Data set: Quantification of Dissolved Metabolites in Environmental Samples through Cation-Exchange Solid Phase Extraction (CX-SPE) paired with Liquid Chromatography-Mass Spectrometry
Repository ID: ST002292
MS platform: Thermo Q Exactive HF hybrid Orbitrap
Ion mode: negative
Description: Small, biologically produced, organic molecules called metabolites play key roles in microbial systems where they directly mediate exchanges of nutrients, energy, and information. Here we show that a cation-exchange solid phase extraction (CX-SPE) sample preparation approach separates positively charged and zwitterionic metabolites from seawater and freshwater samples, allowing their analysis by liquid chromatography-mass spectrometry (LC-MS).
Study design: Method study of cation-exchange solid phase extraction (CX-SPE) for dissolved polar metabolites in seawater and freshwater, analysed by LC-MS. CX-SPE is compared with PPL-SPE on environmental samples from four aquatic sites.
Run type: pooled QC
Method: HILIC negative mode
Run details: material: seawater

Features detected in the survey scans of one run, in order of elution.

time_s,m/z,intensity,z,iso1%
311,61.036,8.3e4,-,-
312,188.057,8.7e4,-,-
312,318.738,5.7e4,-,-
313,227.138,1.4e5,-,-
314,221.875,9.1e4,-,-
315,142.040,7.8e4,-,-
316,89.013,1.8e5,-,-
316,178.081,1.4e5,-,-
316,119.024,1.4e5,-,-
316,190.002,1.2e5,-,-
316,444.200,9.0e4,-,-
318,61.017,1.7e5,-,-
318,184.062,1.7e5,-,-
318,316.740,1.3e5,-,-
318,169.052,1.1e5,-,-
318,484.165,7.7e4,-,-
319,172.062,2.6e5,-,-
319,202.073,2.2e5,-,-
319,225.090,2.2e5,-,-
319,62.032,1.2e5,-,-
319,123.067,2.4e5,-,-
319,190.073,2.2e5,-,-
319,222.063,2.2e5,-,-
319,161.083,1.8e5,-,-
319,97.040,1.7e5,-,-
319,174.078,1.7e5,-,-
319,173.046,1.5e5,-,-
319,279.085,1.5e5,-,-
319,158.047,1.4e5,-,-
319,249.971,1.3e5,-,-
319,186.905,1.1e5,-,-
319,114.019,1.1e5,-,-
319,135.056,1.1e5,-,-
319,117.019,1.0e5,-,-
320,61.942,1.8e5,-,-
320,243.900,1.3e5,-,-
320,136.891,1.0e5,-,-
320,297.153,8.6e4,-,-
320,165.019,8.5e4,-,-
322,227.141,1.6e5,-,-
